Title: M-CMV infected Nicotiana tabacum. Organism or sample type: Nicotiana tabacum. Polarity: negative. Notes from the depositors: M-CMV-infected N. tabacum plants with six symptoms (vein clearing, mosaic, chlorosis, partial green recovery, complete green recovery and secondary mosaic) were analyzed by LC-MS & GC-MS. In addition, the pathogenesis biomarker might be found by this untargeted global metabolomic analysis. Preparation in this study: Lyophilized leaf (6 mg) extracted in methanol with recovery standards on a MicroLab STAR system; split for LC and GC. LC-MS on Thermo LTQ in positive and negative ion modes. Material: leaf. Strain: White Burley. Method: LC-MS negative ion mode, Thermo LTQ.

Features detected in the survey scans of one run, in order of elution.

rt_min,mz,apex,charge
3.40,223.1,1.9e3,-
3.40,240.0,1.6e3,-
3.40,439.2,7.2e2,-
3.40,670.5,6.2e2,-
3.41,300.1,5.3e3,1
3.41,617.3,6.7e2,-
3.41,372.3,6.1e2,-
3.41,669.1,5.9e2,-
3.42,488.4,1.3e3,-
3.42,455.4,1.1e3,-
3.42,282.6,1.1e3,-
3.42,841.4,6.8e2,-
3.43,819.3,4.9e3,1
3.43,517.3,1.4e3,-
3.44,243.0,3.5e3,-
3.44,245.0,3.1e3,1
3.44,921.0,8.4e2,-
3.44,422.4,6.6e2,-
3.45,569.2,3.6e3,1
3.45,532.6,2.2e3,-
3.45,618.9,1.1e3,1
3.45,263.1,9.6e2,-
3.45,489.4,6.1e2,-
3.45,343.3,5.0e3,1
3.45,479.2,1.4e3,-
3.45,236.5,8.9e2,-
3.45,708.5,7.6e2,-
3.45,999.4,6.8e2,-
3.45,709.4,6.7e2,1
3.45,466.7,6.7e2,-
3.45,859.4,6.6e2,-
3.46,454.8,5.0e3,1
3.46,221.0,2.5e3,1
3.46,598.0,2.2e3,1
3.46,623.4,2.0e3,1
3.46,317.4,1.1e3,-
3.46,538.9,8.6e2,-
3.46,611.3,7.8e2,-
3.46,814.3,7.5e2,-
3.47,402.1,2.0e3,-
3.47,404.1,1.2e3,-
3.47,954.3,1.2e3,1
3.47,597.4,7.8e2,-
3.47,825.4,7.2e2,-
3.47,212.1,7.2e2,-
3.47,453.2,6.6e2,-
3.48,142.2,3.9e3,-
3.48,252.0,3.7e3,-
3.48,254.4,2.4e3,-
3.48,417.2,2.1e3,-
3.48,385.2,6.6e2,-
3.48,335.9,6.4e2,-
3.48,804.4,6.3e2,-
3.49,397.1,6.4e2,-
3.50,519.2,2.9e3,1
3.50,337.2,1.9e3,-
3.50,463.2,1.7e3,-
3.50,578.3,1.6e3,-
3.50,560.5,1.6e3,-
3.50,608.4,1.6e3,-
3.50,521.2,1.4e3,-
3.50,444.3,1.2e3,-
3.50,759.9,1.2e3,-
3.50,514.3,1.2e3,-
3.50,612.3,1.0e3,1
3.50,515.4,9.4e2,-
3.50,575.0,8.4e2,-
3.50,749.4,7.6e2,-
3.50,863.2,6.8e2,1
3.50,551.4,6.6e2,-
3.50,360.3,5.9e2,-
3.50,354.9,5.4e3,1
3.50,525.3,1.8e3,-
3.50,160.2,1.4e3,-
3.50,425.2,1.4e3,-
3.50,600.5,1.3e3,-
3.50,516.6,1.2e3,-
3.50,587.4,7.0e2,1
3.50,543.3,6.3e2,-
3.50,445.2,6.2e2,-
3.51,666.4,1.9e3,1
3.51,295.3,1.0e3,-
3.51,307.3,7.9e2,-
3.51,317.8,6.8e2,-
3.51,305.3,6.1e2,-
3.51,759.0,5.9e2,-
3.52,517.4,5.0e3,1
3.52,684.4,3.6e3,1
3.52,549.3,3.0e3,1
3.52,669.3,1.6e3,-
3.52,671.2,1.6e3,1
3.52,853.3,9.2e2,1
3.52,663.3,6.9e2,-
3.52,688.4,5.9e2,-
3.53,647.3,4.0e3,1
3.53,670.4,1.4e3,-
3.53,505.4,1.1e3,-
3.53,429.3,8.3e2,-
3.53,748.5,6.6e2,-
3.54,343.2,3.3e3,-
3.54,442.4,3.2e3,1
3.54,154.2,1.9e3,-
3.54,383.2,1.4e3,-
3.54,328.3,1.3e3,-
3.54,335.2,1.2e3,-
3.54,321.2,9.2e2,1
3.54,330.2,8.7e2,-
3.54,345.2,7.8e2,-
3.54,607.3,7.4e2,-
3.54,206.2,7.4e2,-
3.54,466.5,7.0e2,-
3.54,536.4,6.4e2,-
3.54,210.2,6.4e2,-
3.54,384.2,6.1e2,-
3.54,799.4,6.0e2,-
3.55,819.3,1.4e3,-
3.55,282.3,9.6e2,-
3.55,884.4,9.5e2,-
3.55,724.5,8.7e2,-
3.55,378.3,6.3e2,-
3.55,342.5,6.2e2,-
3.55,411.2,6.1e2,-
3.55,195.1,1.2e3,-
3.55,480.5,9.2e2,-
3.55,646.7,7.9e2,-
3.55,273.0,7.4e2,-
3.56,241.1,2.3e3,-
3.56,251.0,1.3e3,-
3.56,715.4,6.0e2,-
3.56,573.4,5.9e2,-
3.57,511.4,8.5e2,-
3.57,521.3,7.4e2,-
3.57,439.2,6.8e2,-
3.58,731.1,2.7e3,1
3.58,341.2,2.4e3,-
3.58,435.3,2.2e3,1
3.58,169.1,1.6e3,-
3.58,286.2,1.3e3,-
3.58,509.4,9.9e2,-
3.58,369.2,7.6e2,-
3.58,562.4,6.3e2,-
3.58,772.6,6.3e2,-
3.58,478.5,6.0e2,-
3.59,463.2,5.1e3,1
3.59,490.5,2.9e3,1
3.59,507.4,2.7e3,1
3.59,519.0,1.3e3,-
3.59,545.3,1.2e3,-
3.59,645.3,1.0e3,-
3.60,608.5,3.1e3,1
3.60,323.3,9.9e2,-
3.60,522.3,7.2e2,-
3.60,577.2,4.0e3,-
3.60,239.2,2.4e3,-
3.60,985.3,1.7e3,1
3.60,469.3,1.4e3,-
3.60,616.3,1.2e3,1
3.60,422.1,1.1e3,-
3.60,317.4,9.9e2,-
3.61,467.3,2.4e3,-
3.61,451.3,2.1e3,-
3.61,373.2,1.4e3,-
3.61,517.4,1.2e3,1
3.61,938.2,8.9e2,-
3.62,789.3,1.4e3,1
3.62,405.3,5.9e2,-
3.62,364.3,5.8e2,-
3.63,851.4,1.9e3,-
3.63,657.3,1.2e3,-
3.63,424.3,1.1e3,-
3.63,576.6,8.4e2,-
3.63,579.3,8.0e2,-
3.63,596.3,7.3e2,-
3.64,413.3,3.6e3,1
3.64,546.3,2.6e3,1
3.64,542.1,1.7e3,-
3.64,479.1,1.3e3,-
3.64,315.2,1.2e3,-
3.64,331.3,1.0e3,-
3.65,228.2,2.6e3,-
3.65,393.3,2.3e3,-
3.65,601.1,2.2e3,1
3.65,907.5,1.4e3,-
3.65,541.8,1.3e3,-
3.65,379.4,1.3e3,1
3.65,371.3,1.2e3,-
3.65,855.4,8.5e2,-
3.65,532.7,7.9e2,-
3.65,510.4,7.8e2,-
3.65,603.3,7.5e2,-
3.65,385.2,7.5e2,-
3.65,864.5,7.2e2,-
3.65,513.3,7.0e2,-
3.65,471.3,6.9e2,-
3.65,494.3,6.8e2,-
3.65,850.8,6.6e2,-
3.65,860.4,6.1e2,-
3.65,444.4,3.9e3,1
3.65,468.4,3.0e3,-
3.65,842.6,2.1e3,-
